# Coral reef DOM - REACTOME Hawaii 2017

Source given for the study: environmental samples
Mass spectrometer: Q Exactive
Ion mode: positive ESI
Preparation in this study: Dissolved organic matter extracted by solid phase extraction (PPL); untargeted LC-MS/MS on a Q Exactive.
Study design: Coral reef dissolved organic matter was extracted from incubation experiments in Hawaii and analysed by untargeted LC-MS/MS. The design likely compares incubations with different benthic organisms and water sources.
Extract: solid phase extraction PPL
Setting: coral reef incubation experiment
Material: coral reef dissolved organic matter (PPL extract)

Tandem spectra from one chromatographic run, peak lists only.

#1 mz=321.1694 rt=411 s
105.0698 18
133.1012 21
145.1012 18
171.1170 17
173.0959 18
187.1118 18
201.1273 24
215.1434 21
229.1226 17
229.1578 18
243.1381 26
257.1536 38
261.1476 22
275.1638 32
285.1476 28
303.1223 20
303.1584 58
321.1688 100

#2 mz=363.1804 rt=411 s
145.1012 17
171.1170 14
211.1484 16
215.1067 14
243.1379 20
253.1573 14
257.1541 23
271.1686 21
281.1537 14
285.1483 23
299.1638 37
303.1584 14
317.1377 15
317.1747 33
327.1592 31
345.1700 54
345.2072 14
363.1799 100

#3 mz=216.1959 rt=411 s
81.0702 29
83.0857 50
84.0809 12
93.0699 15
95.0855 24
97.0648 16
97.1012 32
102.0915 9
107.0855 32
109.1015 9
111.0805 16
121.1012 25
123.1169 8
125.0962 17
163.1483 100
181.1588 46
198.1851 22
216.1960 12

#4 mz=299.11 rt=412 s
93.0697 6
95.0855 5
105.0696 5
107.0854 6
109.1010 5
119.0856 6
121.1009 6
123.0801 5
133.1011 7
157.1011 5
171.1162 6
175.1116 8
183.1166 6
211.0578 8
221.1171 6
239.1436 6
253.1575 7
299.1087 100

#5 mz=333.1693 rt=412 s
107.0855 17
157.1015 26
159.1175 16
171.1168 23
185.1323 19
187.1120 17
203.1065 17
205.0839 20
213.1280 24
227.1436 18
259.1330 20
269.1529 37
273.1485 20
287.1634 40
297.1478 18
315.1215 23
315.1587 58
333.1695 100

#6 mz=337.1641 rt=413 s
119.0857 35
121.1013 37
123.0805 32
133.1011 33
145.1011 37
161.0964 34
171.1172 45
185.1328 33
213.1281 35
245.1548 39
259.1328 45
273.1486 92
277.1432 32
291.1591 43
301.1431 64
319.1539 87
319.1901 41
337.1640 100

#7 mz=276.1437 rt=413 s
87.0441 25
155.0704 100
173.0810 21
241.1071 10
259.1175 46
276.1435 14

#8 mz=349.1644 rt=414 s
109.1015 21
119.0855 20
121.1010 24
157.1011 23
171.1173 22
183.1177 20
187.1120 21
239.1427 23
243.1383 27
257.1538 31
271.1320 23
285.1479 41
295.2263 39
303.1584 47
313.1428 23
331.1538 58
331.1900 27
349.1640 100

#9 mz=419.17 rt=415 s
93.0700 77
99.0440 83
105.0700 76
107.0856 98
119.0855 74
123.0805 62
157.1017 64
171.1166 71
239.1433 63
267.1379 64
327.1578 63
337.1788 74
355.1531 67
355.1913 77
373.1645 96
383.1875 81
401.1503 100
401.1974 91

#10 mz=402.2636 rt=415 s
95.0493 11
107.0857 6
109.0647 7
112.0757 13
119.0855 6
130.0864 17
135.0805 8
145.1012 10
147.1168 7
151.0754 14
163.0754 31
171.1169 54
173.1325 29
211.1483 11
337.2167 10
366.2428 6
384.2539 40
402.2632 100

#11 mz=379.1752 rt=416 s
107.0856 27
109.0649 23
133.1012 21
159.1169 24
227.1428 20
255.1378 26
269.1536 30
273.1477 22
283.1325 20
287.1642 22
297.1479 27
301.1429 23
315.1586 41
325.1428 20
333.1697 39
343.1535 41
361.1646 65
379.1740 100

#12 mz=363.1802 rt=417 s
107.0856 17
119.0856 19
161.0963 16
171.1169 15
173.0967 19
197.1335 15
239.1421 20
243.1374 17
257.1533 24
267.1378 15
271.1689 27
281.1531 23
285.1488 23
299.1637 49
317.1745 37
327.1586 38
345.1698 63
363.1796 100

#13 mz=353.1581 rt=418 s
81.0700 13
107.0856 17
123.0806 15
135.0809 14
149.0964 16
159.1171 18
161.0961 17
187.1115 13
229.1225 16
243.1391 17
275.1277 13
289.1432 22
307.1550 15
317.1378 14
317.1750 18
335.1487 22
335.1849 14
353.1580 100

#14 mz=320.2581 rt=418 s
91.0543 35
228.1960 21
320.2584 100

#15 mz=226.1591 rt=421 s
126.0913 2
136.0216 1
151.0753 1
179.9936 14
182.0965 1
194.1169 1
196.1118 1
198.0043 1
207.9886 11
208.1357 1
208.1696 9
211.1364 1
226.1593 100

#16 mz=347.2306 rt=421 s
107.0853 3
157.1009 3
159.1163 3
173.0961 3
199.1111 3
241.1213 3
255.1104 3
255.1376 3
269.1540 4
283.1327 3
283.1685 6
287.1634 3
301.1426 4
301.1789 5
311.1632 4
329.1396 4
329.1744 8
347.2305 100

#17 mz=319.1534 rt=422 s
135.0805 13
157.1010 13
171.1166 15
195.1164 13
199.1116 28
213.1275 34
223.1115 12
227.1432 19
239.1432 12
241.1223 59
255.1378 57
259.0977 19
259.1333 32
273.1490 24
283.1332 28
301.1435 100
301.1794 15
319.1541 62

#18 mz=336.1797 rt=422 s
199.1115 10
213.1275 10
227.1434 6
239.1431 8
241.1223 30
255.1378 38
257.1530 4
259.0965 9
259.1328 16
273.1484 9
283.1327 17
301.1429 100
319.1537 85
336.1819 7

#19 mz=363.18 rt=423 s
107.0854 16
109.0646 16
115.0754 25
133.1007 15
157.1009 16
185.1322 14
199.1120 16
239.1427 14
257.1526 18
271.1686 17
281.1535 20
285.1480 19
299.1636 37
317.1745 30
327.1586 27
345.1700 50
345.2076 16
363.1797 100

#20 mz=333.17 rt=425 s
107.0854 28
145.1011 25
157.1013 29
159.1168 28
171.1162 32
199.1112 27
227.1440 27
241.1212 27
241.1577 27
255.1377 28
259.1689 24
269.1530 51
273.1472 26
287.1633 91
297.1475 41
315.1584 78
315.1958 27
333.1694 100

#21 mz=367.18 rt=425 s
83.0493 38
107.0854 39
109.0647 43
119.0855 60
123.0802 43
133.1010 46
170.1178 60
173.0962 41
201.1273 37
243.1379 41
261.1484 37
285.1489 40
303.1587 52
321.1711 44
322.2020 100
331.1537 71
349.1659 62
367.1751 64

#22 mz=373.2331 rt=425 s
81.0700 26
95.0854 34
99.0552 29
100.0392 100
137.1324 39
141.0658 37
142.0498 46
159.0764 31
161.1324 37
179.1430 31
196.1695 79
208.1694 25
214.1801 85
226.1803 21
295.2008 25
313.2113 35
337.2116 24
355.2232 42

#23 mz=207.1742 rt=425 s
83.0856 16
85.0648 14
95.0855 18
99.0804 62
107.0854 21
109.1011 12
111.0804 29
119.0855 14
121.1009 10
123.0804 10
123.1167 12
125.0960 10
133.1011 23
147.1169 17
149.1325 22
151.1117 16
165.1274 9
207.1742 100

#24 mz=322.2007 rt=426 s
83.0493 6
87.0439 3
101.0597 8
115.0754 9
121.0647 12
124.0755 7
138.0910 4
192.1379 3
220.1331 6
238.1433 3
259.1323 3
286.1799 5
287.1258 3
304.1586 3
304.1900 30
305.1369 6
305.1729 4
322.2009 100

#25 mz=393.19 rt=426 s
107.0855 22
119.0858 20
133.1012 21
135.0804 21
161.0961 25
171.1168 21
241.1221 22
255.1375 21
269.1537 21
287.1641 23
311.1638 29
315.1591 26
329.1748 29
347.1486 21
347.1872 26
357.1698 31
375.1815 49
393.1891 100

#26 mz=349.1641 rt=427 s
101.0597 60
107.0854 21
171.1164 23
187.1116 21
229.1214 25
243.1360 24
257.1268 33
257.1539 34
285.1212 20
285.1488 47
285.1852 26
289.1434 21
303.1585 47
313.1430 28
313.1792 31
331.1535 51
331.1906 38
349.1636 100

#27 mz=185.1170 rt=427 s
79.0543 21
81.0700 15
83.0492 4
83.0856 43
84.9598 4
93.0699 12
97.1012 100
107.0855 36
111.0803 5
125.0961 50
135.0803 9

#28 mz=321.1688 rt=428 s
145.1013 12
147.1166 12
157.1015 14
159.1173 15
171.1167 15
173.0961 13
173.1323 12
187.1122 13
215.1432 21
229.1222 14
229.1584 17
243.1369 20
257.1535 34
261.1484 19
275.1640 24
285.1482 25
303.1586 49
321.1685 100

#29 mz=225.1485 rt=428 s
81.0700 9
85.0649 9
95.0855 12
99.0440 10
105.0699 10
107.0855 21
109.0647 9
109.1012 100
121.1011 21
147.1168 29
149.0962 33
161.1328 12
165.0911 23
165.1275 25
167.1067 9
189.1274 17
207.1380 25
225.1481 34

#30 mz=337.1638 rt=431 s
97.0284 35
107.0857 8
119.0856 8
123.0804 8
129.0546 8
151.0754 37
175.1116 10
189.1276 17
207.1384 19
217.1227 10
235.1328 100
245.1531 9
273.1478 15
291.1581 10
301.1426 10
305.1741 14
319.1527 10
337.1622 23

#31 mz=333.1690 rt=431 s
107.0851 20
135.0806 18
145.1015 23
159.1172 21
171.1169 24
183.1163 22
199.1115 18
227.1439 20
241.1586 20
255.1382 20
259.1692 18
269.1532 34
273.1488 22
287.1642 39
297.1481 27
315.1587 54
315.1958 24
333.1704 100

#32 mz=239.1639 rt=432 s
79.0544 17
95.0855 28
97.0648 34
99.0805 17
105.0335 21
109.1012 17
113.0597 22
119.0855 26
123.0805 37
125.0597 19
137.0961 27
155.1067 24
163.0753 21
177.1275 17
193.1588 100
194.1176 18
221.1537 85
239.1637 62

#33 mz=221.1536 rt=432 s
105.0699 15
107.0854 11
119.0857 20
123.0804 22
133.1014 16
137.0598 16
137.0959 11
147.1169 16
161.0962 15
161.1325 17
175.1117 12
175.1478 13
177.1273 15
193.1587 100
203.0708 11
203.1066 15
203.1431 13
221.1534 57

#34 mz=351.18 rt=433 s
93.0699 23
101.0597 85
123.0803 22
145.1012 23
159.1168 22
171.1167 26
173.1323 23
185.1324 26
187.1124 26
227.1426 27
241.1589 28
269.1531 29
273.1486 35
287.1636 52
305.1736 34
315.1581 43
333.1689 67
351.1791 100

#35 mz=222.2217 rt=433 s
81.0700 24
93.0698 8
95.0855 10
107.0855 5
109.1012 9
121.1012 100
135.1167 7
149.1325 22
205.1951 57

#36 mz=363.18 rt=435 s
107.0856 13
109.0648 14
119.0857 14
161.0960 13
171.1171 16
173.0959 16
187.1117 14
215.1074 14
257.1534 15
271.1683 22
281.1530 17
285.1479 20
299.1635 33
303.1575 14
317.1746 34
327.1586 28
345.1696 46
363.1795 100

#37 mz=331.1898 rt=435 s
107.0856 10
121.1013 8
147.1166 7
157.1014 14
183.1172 8
197.1325 7
199.1476 11
225.1274 8
239.1790 7
253.1223 7
267.1379 7
267.1737 13
285.1487 11
285.1841 28
295.1679 11
313.1436 9
313.1788 100
331.1894 59

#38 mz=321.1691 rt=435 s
107.0856 28
119.0854 21
121.1014 18
133.1015 17
145.1007 16
171.1171 20
173.1324 16
175.1113 16
187.1122 18
201.1276 22
215.1426 15
243.1375 24
257.1541 33
261.1485 23
275.1639 35
285.1481 27
303.1583 59
321.1688 100

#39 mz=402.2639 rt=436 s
95.0491 10
112.0758 20
121.0648 8
130.0863 25
131.0854 9
143.0857 9
145.1012 12
147.1168 8
151.0754 18
163.0754 59
171.1169 100
173.1326 57
211.1483 21
253.1589 9
337.2159 23
366.2424 10
384.2537 94
402.2646 62

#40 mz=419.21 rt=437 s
97.0647 13
105.0698 12
107.0857 23
109.0649 18
119.0854 18
121.1012 16
145.1010 14
157.1016 16
171.1164 13
229.1227 13
281.1539 15
309.1464 14
309.1848 12
355.1910 18
383.1842 13
401.1567 20
401.1970 17
419.2129 100

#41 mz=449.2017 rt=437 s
87.0441 67
95.0857 6
99.0442 5
105.0548 14
119.0858 5
121.1011 5
123.0803 5
133.1012 5
155.0703 100
173.0814 32
191.0913 13
241.1071 6
259.1171 19
277.1275 6
385.2040 5
414.1921 6
431.2089 5
447.3463 11

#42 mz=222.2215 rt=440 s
81.0700 16
93.0699 9
95.0855 12
107.0855 9
109.1012 13
121.1012 52
123.1168 7
135.1168 100
149.1325 31
205.1951 44

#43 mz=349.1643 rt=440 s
107.0856 21
119.0860 23
133.1011 21
157.1013 24
159.1168 30
197.1323 21
243.1379 21
257.1530 27
271.1370 21
271.1686 27
285.1478 44
285.1838 22
303.1582 49
313.1428 29
313.1790 26
331.1525 58
331.1903 46
349.1633 100

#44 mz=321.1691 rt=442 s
105.0699 16
107.0855 25
119.0860 19
123.0804 15
145.1013 16
147.1167 16
157.1012 16
159.1173 17
173.1326 20
215.1424 21
243.1383 26
257.1536 37
261.1486 31
275.1640 36
285.1486 27
303.1584 53
303.1948 16
321.1686 100

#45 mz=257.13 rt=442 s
184.1121 9
197.0833 8
200.0943 12
201.1031 5
201.1386 10
211.0872 3
212.1071 22
213.0665 6
214.1073 7
227.0825 5
228.0890 44
229.0980 39
229.1334 65
239.1201 5
240.1017 8
241.0969 9
242.1049 66
257.1292 100

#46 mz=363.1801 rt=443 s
81.0700 17
109.0645 15
119.0858 17
123.0806 17
145.1012 17
157.1009 16
171.1166 21
197.1328 16
253.1585 18
257.1530 17
271.1684 19
285.1480 20
299.1636 35
303.1591 17
317.1740 31
327.1586 28
345.1701 49
363.1795 100

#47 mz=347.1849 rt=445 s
107.0852 26
131.0854 25
145.1013 30
157.1014 25
159.1168 26
211.1479 41
213.1629 27
241.1221 26
255.1741 29
259.0902 33
269.1531 28
273.1844 53
283.1688 58
301.1790 49
311.1633 36
329.1378 28
329.1746 68
347.1852 100

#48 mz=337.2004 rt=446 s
97.0284 28
123.0802 11
151.0755 38
157.1011 11
175.1117 12
189.1273 17
207.1378 15
217.1224 10
235.1328 96
245.1534 11
273.1479 13
291.1584 12
301.1418 12
301.1789 10
305.1743 10
319.1530 18
319.1901 13
337.2006 100

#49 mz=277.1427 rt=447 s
107.0856 11
119.0855 11
139.0388 33
145.1015 11
157.1011 12
159.1166 11
171.1170 12
172.0968 9
175.0754 30
175.1112 11
185.1327 10
189.1271 16
199.1115 11
217.1229 16
231.1376 30
245.0918 17
259.1320 18
277.1426 100

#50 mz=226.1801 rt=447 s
81.0700 23
83.0856 22
93.0698 9
95.0855 21
97.0648 6
97.1012 14
100.0756 6
107.0855 18
111.0804 7
121.1012 15
124.1121 7
163.1481 34
173.1325 9
180.1746 75
181.1586 12
198.1852 9
208.1695 10
226.1801 100

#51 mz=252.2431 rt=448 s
83.0856 3
125.1073 20
153.1386 1
170.1651 2
207.1857 4
252.2433 100

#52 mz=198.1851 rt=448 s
79.0545 17
81.0701 18
83.0857 14
93.0699 32
95.0855 24
97.0648 26
100.0755 19
107.0855 38
109.1012 14
111.0807 13
111.1169 19
114.0914 14
121.1015 12
135.1168 100
152.1434 99
153.1274 35
170.1543 16
198.1855 10

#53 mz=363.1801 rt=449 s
107.0856 22
119.0856 29
133.1012 27
145.1011 31
159.1170 21
171.1167 23
173.1324 44
211.1478 19
221.1348 24
257.1539 27
271.1684 21
281.1537 21
285.1478 26
299.1632 46
317.1741 43
327.1583 35
345.1695 54
363.1792 100

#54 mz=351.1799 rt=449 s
95.0854 24
107.0855 22
123.0806 22
133.1011 24
149.0960 25
171.1165 26
187.1118 22
227.1434 25
241.1584 23
245.1538 23
259.1691 26
269.1529 29
273.1478 29
287.1635 53
305.1735 41
315.1580 49
333.1697 59
351.1784 100

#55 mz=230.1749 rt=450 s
93.0688 5
97.0648 6
107.0855 6
135.1168 30
152.1434 16
153.1274 20
163.1118 7
170.1540 6
180.1383 6
198.1488 100

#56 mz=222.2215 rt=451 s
81.0700 7
83.0856 7
93.0699 12
95.0855 13
107.0855 19
109.1012 18
121.1012 18
123.1168 10
135.1168 16
149.1325 100
205.1952 47

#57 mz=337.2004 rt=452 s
97.0285 29
123.0803 5
129.0547 6
133.1009 5
151.0754 31
171.1174 5
175.1118 7
189.1276 11
191.1430 5
207.1377 14
217.1224 7
235.1328 94
273.1498 5
301.1782 6
305.1741 10
319.1536 7
319.1899 8
337.2003 100

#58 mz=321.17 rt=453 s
107.0855 20
109.1010 16
119.0856 18
121.1012 15
133.1014 16
159.1171 21
173.1327 15
191.1065 15
201.1269 16
215.1431 19
229.1577 18
243.1384 22
257.1539 34
261.1485 24
275.1639 37
285.1483 28
303.1586 49
321.1689 100

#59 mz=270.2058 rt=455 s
83.0856 6
100.1120 13
107.0856 4
124.1121 14
152.1070 24
170.1176 100
252.1956 35

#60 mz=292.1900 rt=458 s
79.0543 11
81.0700 62
107.0855 31
109.0648 29
135.0809 7
152.1066 5
153.0910 10
184.1332 18
260.1328 3
274.2513 7
292.1895 100

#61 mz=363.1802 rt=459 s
107.0852 15
109.0647 15
133.1008 16
159.1166 14
171.1166 17
225.1275 14
239.1429 15
257.1537 20
271.1688 22
285.1482 21
299.1633 32
303.1576 23
313.1423 15
317.1741 27
327.1595 25
345.1694 45
345.2072 15
363.1788 100

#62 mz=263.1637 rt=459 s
105.0698 5
119.0855 7
133.1012 7
135.0806 5
147.0804 10
157.1012 5
159.1169 7
161.0960 11
175.1117 4
185.1326 5
189.0909 8
203.1074 6
203.1430 9
207.1016 8
217.1223 6
245.1173 6
245.1535 10
263.1637 100

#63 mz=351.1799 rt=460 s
107.0855 36
109.0648 28
121.1013 29
133.1011 32
145.1011 29
159.1170 28
171.1165 33
185.1326 30
187.1121 27
241.1581 34
245.1544 33
273.1484 35
287.1639 52
291.1565 37
305.1746 37
315.1583 54
333.1692 60
351.1783 100

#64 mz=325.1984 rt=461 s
81.0699 9
95.0855 9
105.0697 8
107.0856 9
109.0648 7
109.1012 10
119.0854 9
133.1011 9
145.1011 7
159.1170 10
187.1123 8
201.1273 7
205.1222 8
219.1376 11
261.2050 12
289.1417 12
307.1526 10
325.1980 100

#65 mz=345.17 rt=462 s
81.0702 11
121.1013 11
145.1016 10
157.1016 13
171.1168 11
197.1330 9
211.1482 9
253.0862 11
253.1586 15
271.1699 10
281.1537 17
285.1501 10
299.1643 31
309.1479 11
327.1235 10
327.1594 31
327.1952 10
345.1693 100

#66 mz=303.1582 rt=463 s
83.0857 24
85.1012 27
93.0700 36
95.0857 39
107.0854 22
109.1013 23
113.0961 37
119.0856 37
133.1013 22
137.0961 30
149.0960 23
155.1062 23
243.1378 32
257.1538 32
267.1962 31
285.1480 33
285.1841 28
303.1578 100

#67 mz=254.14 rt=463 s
198.0808 100

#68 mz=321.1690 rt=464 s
107.0857 26
109.0647 21
119.0854 21
121.1012 20
145.1016 19
157.1009 20
159.1169 21
171.1166 23
187.1113 22
215.1430 19
243.1378 28
257.1538 35
261.1468 23
275.1643 33
285.1478 27
303.1588 54
303.1949 18
321.1685 100

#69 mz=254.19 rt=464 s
172.0970 1
198.0808 20
254.1902 100

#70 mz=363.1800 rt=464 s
81.0700 14
107.0856 14
133.1011 14
145.1010 15
157.1015 14
159.1172 13
161.0963 13
171.1169 15
257.1534 13
271.1692 14
281.1531 12
285.1481 18
299.1640 24
303.1580 16
317.1755 21
327.1591 21
345.1696 43
363.1786 100

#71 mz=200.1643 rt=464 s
79.0544 6
81.0700 100
83.0856 6
85.0649 57
91.0542 10
95.0855 94
97.0648 9
99.0805 10
105.0699 14
107.0855 7
119.0855 14
121.1012 13
123.1168 18
137.1326 10
147.1168 60
165.1274 45
183.1380 21
200.1645 9

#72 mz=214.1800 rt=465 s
81.0702 55
95.0854 44
105.0702 9
107.0852 8
109.1007 8
119.0852 13
121.1013 7
123.1170 9
137.1320 6
147.1167 32
165.1273 8
172.1703 8
179.1434 13
182.1548 8
214.1804 100

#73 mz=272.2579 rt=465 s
87.0441 100
114.0914 4
132.1020 5
186.2185 100

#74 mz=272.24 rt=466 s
87.0441 100
114.0914 5
132.1020 6
186.2185 93
